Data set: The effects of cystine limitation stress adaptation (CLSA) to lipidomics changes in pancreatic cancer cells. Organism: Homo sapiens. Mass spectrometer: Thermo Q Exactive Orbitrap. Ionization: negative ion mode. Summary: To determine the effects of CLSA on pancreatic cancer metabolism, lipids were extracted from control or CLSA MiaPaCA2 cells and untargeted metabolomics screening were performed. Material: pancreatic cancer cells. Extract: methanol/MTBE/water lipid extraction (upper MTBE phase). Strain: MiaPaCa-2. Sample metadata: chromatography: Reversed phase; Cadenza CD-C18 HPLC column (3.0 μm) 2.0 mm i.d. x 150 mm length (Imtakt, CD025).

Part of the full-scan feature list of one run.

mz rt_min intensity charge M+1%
223.0204 4.95 9.0e4 - -
505.1384 4.95 8.1e4 - -
469.0298 4.95 6.7e4 - -
450.1984 4.95 6.2e4 - -
415.2442 5.00 9.3e4 - -
551.2710 5.00 8.7e4 - -
165.0566 5.00 6.9e4 - -
174.0861 5.00 6.7e4 - -
183.1034 5.00 6.2e4 - -
291.1088 5.04 1.1e5 - -
450.3597 5.04 1.1e5 - -
311.9751 5.04 9.2e4 - -
459.1878 5.04 8.0e4 - -
401.1074 5.04 7.3e4 - -
545.2234 5.04 7.1e4 - -
453.1978 5.04 6.9e4 - -
159.0083 5.04 6.2e4 - -
492.2095 5.04 6.1e4 - -
405.1407 5.04 6.1e4 - -
274.1379 5.04 5.9e4 - -
241.1815 5.04 5.9e4 - -
477.1982 5.07 1.1e5 - -
441.2696 5.07 8.6e4 - -
255.1604 5.07 7.0e4 - -
531.2078 5.07 6.5e4 - -
509.2612 5.07 5.9e4 - -
577.2880 5.07 5.7e4 - -
301.2177 5.11 2.2e5 - -
180.9902 5.11 8.4e4 - -
269.1396 5.11 7.4e4 - -
348.1304 5.11 6.8e4 - -
563.2726 5.11 6.5e4 - -
319.0028 5.11 6.4e4 - -
164.9579 5.14 1.1e5 - -
172.0989 5.14 7.9e4 - -
211.1346 5.14 6.6e4 - -
259.1552 5.14 6.4e4 - -
176.8442 5.14 6.3e4 - -
311.2230 5.14 6.2e4 - -
255.0264 5.14 6.0e4 - -
333.0184 5.14 5.7e4 - -
479.2981 5.19 4.8e5 1 20
321.2109 5.19 2.5e5 - -
546.2815 5.19 9.5e4 - -
305.0234 5.19 8.6e4 - -
505.1926 5.19 6.6e4 - -
373.1130 5.19 5.5e4 - -
257.0670 5.19 5.4e4 - -
295.2281 5.19 5.2e4 - -
577.2517 5.19 5.1e4 - -
338.1098 5.19 5.0e4 - -
156.9819 5.23 1.4e5 - -
301.0120 5.23 6.5e4 - -
297.9594 5.23 6.2e4 - -
383.0153 5.23 5.3e4 - -
466.2818 5.26 1.8e5 - -
449.2555 5.26 8.5e4 - -
445.1336 5.26 6.8e4 - -
172.0707 5.26 6.4e4 - -
472.8826 5.26 5.6e4 - -
304.1122 5.26 5.5e4 - -
389.2471 5.31 2.3e5 - -
416.2662 5.31 1.8e5 - -
371.1717 5.31 9.5e4 - -
466.3312 5.31 8.0e4 - -
553.3620 5.31 7.2e4 - -
186.0861 5.31 6.6e4 - -
187.9427 5.31 6.4e4 - -
306.1279 5.31 6.2e4 - -
232.9449 5.31 5.9e4 - -
230.9866 5.35 1.1e5 - -
467.2636 5.35 8.1e4 - -
533.1692 5.35 5.8e4 - -
215.1658 5.35 5.7e4 - -
150.0570 5.35 5.6e4 - -
592.3635 5.35 5.5e4 - -
358.9955 5.35 5.5e4 - -
189.9219 5.40 1.2e5 - -
145.9246 5.40 1.2e5 - -
387.1287 5.40 7.2e4 - -
438.1626 5.40 6.3e4 - -
160.9751 5.40 5.7e4 - -
335.1717 5.40 5.1e4 - -
271.2280 5.44 5.5e5 1 17
179.0359 5.44 5.9e4 - -
160.9364 5.48 6.8e4 - -
437.0240 5.48 6.6e4 - -
248.0860 5.48 5.4e4 - -
230.0287 5.48 5.2e4 - -
292.1921 5.48 5.0e4 - -
239.2021 5.51 8.0e4 - -
362.2188 5.51 5.9e4 - -
417.1399 5.51 5.7e4 - -
423.0080 5.51 5.1e4 - -
299.2596 5.54 1.1e5 - -
567.2677 5.54 8.2e4 - -
264.9345 5.54 5.5e4 - -
221.0048 5.54 5.4e4 - -
563.3450 5.54 5.4e4 - -
301.1659 5.54 4.8e4 - -
406.1360 5.58 5.0e4 - -
623.2950 5.58 4.8e4 - -
319.0027 5.58 4.8e4 - -
550.3515 5.61 1.7e5 - -
449.1664 5.61 6.0e4 - -
233.0671 5.61 5.5e4 - -
341.1245 5.61 5.1e4 - -
510.2196 5.65 9.3e4 - -
153.0203 5.65 6.0e4 - -
153.0567 5.65 5.9e4 - -
449.2398 5.65 5.7e4 - -
287.0775 5.65 5.0e4 - -
333.2075 5.68 1.5e5 - -
241.1815 5.68 6.4e4 - -
307.0025 5.68 4.9e4 - -
298.2473 5.68 4.7e4 - -
297.1346 5.73 6.9e4 - -
241.2177 5.73 5.5e4 - -
349.1147 5.73 5.4e4 - -
158.0549 5.73 5.0e4 - -
172.0706 5.73 4.8e4 - -
231.0514 5.75 8.6e4 - -
533.2607 5.75 8.3e4 - -
241.9967 5.75 7.4e4 - -
508.2043 5.75 6.3e4 - -
249.0982 5.75 6.2e4 - -
621.2792 5.75 5.5e4 - -
357.1189 5.75 5.5e4 - -
594.3406 5.79 1.2e5 - -
261.1344 5.79 8.6e4 - -
329.2338 5.79 8.1e4 - -
256.9555 5.79 7.0e4 - -
376.1702 5.79 6.0e4 - -
323.0906 5.79 5.5e4 - -
487.0206 5.79 5.4e4 - -
511.2402 5.79 5.0e4 - -
212.9997 5.82 6.5e4 - -
455.0144 5.82 5.4e4 - -
150.0569 5.82 5.2e4 - -
226.9666 5.86 1.0e5 - -
384.9360 5.86 6.5e4 - -
315.1818 5.86 6.0e4 - -
522.2200 5.86 5.2e4 - -
552.3671 5.89 4.3e5 1 29
420.1969 5.89 8.6e4 - -
487.1810 5.89 7.7e4 - -
219.1032 5.89 6.1e4 - -
727.3422 5.89 6.0e4 - -
316.2136 5.89 5.6e4 - -
257.0058 5.89 5.1e4 - -
258.1064 5.94 5.2e4 - -
605.2832 5.94 5.0e4 - -
189.9324 5.98 5.3e5 - -
299.9196 5.98 4.7e5 - -
206.9735 5.98 3.2e5 - -
178.9786 5.98 2.7e5 - -
152.9795 5.98 2.5e5 - -
194.9249 5.98 2.1e5 - -
258.9160 5.98 2.0e5 - -
434.1673 5.98 1.1e5 - -
420.1518 6.03 1.4e5 - -
554.3480 6.03 1.1e5 - -
358.9957 6.03 7.3e4 - -
371.1351 6.03 6.2e4 - -
320.0991 6.03 6.2e4 - -
523.2403 6.03 4.9e4 - -
425.2916 6.07 5.1e5 - -
462.2996 6.07 3.6e5 1 26
373.2392 6.07 2.7e5 - -
387.2758 6.07 1.8e5 - -
378.1408 6.07 1.4e5 - -
364.1255 6.07 1.3e5 - -
326.9040 6.07 1.2e5 - -
424.1831 6.07 8.7e4 - -
292.1921 6.07 8.5e4 - -
448.1830 6.07 7.2e4 - -
371.0968 6.07 6.9e4 - -
471.1875 6.07 5.7e4 - -
442.2814 6.12 1.4e5 - -
510.2196 6.12 1.3e5 - -
494.2247 6.12 1.2e5 - -
450.1623 6.12 8.9e4 - -
422.1676 6.12 8.4e4 - -
480.2093 6.12 6.8e4 - -
440.1779 6.12 6.5e4 - -
554.2476 6.12 6.3e4 - -
591.2670 6.12 5.6e4 - -
472.1563 6.15 1.4e5 - -
243.1968 6.15 6.7e4 - -
199.1347 6.15 6.2e4 - -
271.2280 6.21 5.1e5 1 15
506.2868 6.21 1.7e5 - -
145.9246 6.21 1.2e5 - -
492.2097 6.21 9.0e4 - -
173.9270 6.21 6.9e4 - -
225.1138 6.21 6.8e4 - -
186.0860 6.21 5.6e4 - -
299.2596 6.24 1.7e5 - -
464.3155 6.29 4.6e5 1 29
537.3676 6.29 1.9e5 - -
